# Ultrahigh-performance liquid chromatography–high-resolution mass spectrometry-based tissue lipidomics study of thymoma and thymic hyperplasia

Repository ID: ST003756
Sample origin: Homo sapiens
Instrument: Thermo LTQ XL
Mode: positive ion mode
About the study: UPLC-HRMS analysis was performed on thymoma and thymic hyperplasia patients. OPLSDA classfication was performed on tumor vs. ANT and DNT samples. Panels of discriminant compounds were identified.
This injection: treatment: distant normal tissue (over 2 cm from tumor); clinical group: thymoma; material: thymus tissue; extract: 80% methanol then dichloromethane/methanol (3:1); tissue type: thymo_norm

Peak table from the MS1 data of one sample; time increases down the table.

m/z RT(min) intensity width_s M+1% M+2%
790.672 16.22 5.3e3 20 - -
217.692 16.22 4.3e3 11 - -
792.393 16.22 3.9e3 14 179 -
204.123 16.22 3.5e3 5 - -
893.799 16.23 2.7e4 16 23 -
102.757 16.23 2.6e4 8 - -
1069.349 16.23 2.2e4 8 71 51
1068.347 16.23 1.8e4 9 - -
102.869 16.23 9.7e3 7 - -
432.237 16.23 9.0e3 8 - -
938.791 16.23 8.1e3 10 75 105
429.502 16.23 8.0e3 9 - -
180.102 16.23 7.5e3 9 - -
799.890 16.23 7.4e3 55 - -
224.196 16.23 7.2e3 8 - -
384.382 16.23 6.7e3 31 - -
938.815 16.23 6.2e3 10 - -
301.126 16.23 5.3e3 60 - -
939.740 16.23 5.3e3 10 - -
821.726 16.23 4.9e3 5 - -
981.867 16.23 4.4e3 5 - -
1067.836 16.23 4.3e3 7 - -
315.554 16.23 4.2e3 8 - -
954.847 16.23 4.0e3 11 - -
355.368 16.23 3.4e3 5 - -
974.816 16.25 3.9e4 11 98 -
102.310 16.25 3.8e4 7 - -
105.200 16.25 3.5e4 5 - -
781.710 16.25 2.9e4 16 21 -
925.725 16.25 2.1e4 8 68 -
102.421 16.25 1.9e4 4 - -
951.738 16.25 1.8e4 8 68 -
941.698 16.25 1.6e4 9 93 25
105.312 16.25 1.3e4 5 - -
338.332 16.25 1.3e4 8 - -
934.783 16.25 7.3e3 15 66 -
966.375 16.25 6.7e3 9 - -
190.106 16.25 5.4e3 21 - -
618.482 16.25 5.3e3 9 - -
764.574 16.25 4.5e3 38 - -
256.176 16.25 4.4e3 16 - -
198.183 16.25 4.3e3 33 - -
241.597 16.25 3.7e3 9 - -
172.064 16.25 3.3e3 16 - -
701.630 16.25 2.9e3 10 - -
754.691 16.27 1.9e4 17 61 -
114.091 16.27 8.4e3 8 - -
912.778 16.27 5.8e3 5 - -
151.061 16.27 5.4e3 13 - -
158.081 16.27 4.4e3 50 - -
312.017 16.27 4.2e3 9 - -
861.782 16.27 4.0e3 12 - -
198.102 16.28 1.6e4 3 - -
967.713 16.28 1.3e4 9 86 -
872.789 16.28 1.3e4 8 - -
429.417 16.28 1.3e4 9 - -
778.765 16.28 7.7e3 7 56 -
897.826 16.28 7.4e3 8 - -
445.400 16.28 6.1e3 16 - -
973.803 16.28 6.0e3 16 - -
1072.346 16.28 5.7e3 12 - -
471.415 16.28 5.3e3 8 - -
212.149 16.28 4.8e3 27 - -
920.729 16.28 4.0e3 7 - -
833.742 16.30 3.5e4 16 22 -
384.337 16.30 2.8e4 18 - -
804.780 16.30 1.3e4 8 54 -
785.663 16.30 4.6e3 8 - -
134.987 16.30 3.9e3 10 - -
224.957 16.31 4.2e3 7 - -
429.341 16.31 3.9e3 18 - -
450.319 16.31 3.7e3 7 - -
889.766 16.31 3.1e3 6 - -
319.303 16.31 2.7e3 10 - -
152.071 16.33 1.0e4 22 - -
275.278 16.33 7.5e3 19 - -
265.144 16.33 5.8e3 9 - -
889.723 16.33 3.5e3 6 - -
188.128 16.33 3.2e3 7 - -
908.768 16.34 9.1e3 7 85 -
811.678 16.34 6.3e3 13 - -
896.828 16.34 6.0e3 6 - -
166.086 16.34 5.4e3 53 - -
229.200 16.34 3.9e3 11 - -
191.086 16.34 3.7e3 7 - -
460.270 16.34 3.3e3 7 - -
279.093 16.34 3.2e3 9 - -
296.258 16.34 3.1e3 4 - -
174.113 16.34 2.8e3 6 - -
337.330 16.34 2.7e3 10 - -
954.758 16.36 7.7e3 5 - -
897.747 16.36 7.0e3 9 - -
429.394 16.36 6.6e3 6 - -
863.709 16.36 5.8e3 6 - -
393.290 16.36 5.4e3 14 - -
146.081 16.36 4.2e3 8 - -
879.682 16.36 4.2e3 5 - -
914.798 16.36 4.2e3 8 - -
426.321 16.36 4.1e3 42 - -
161.071 16.36 4.1e3 5 - -
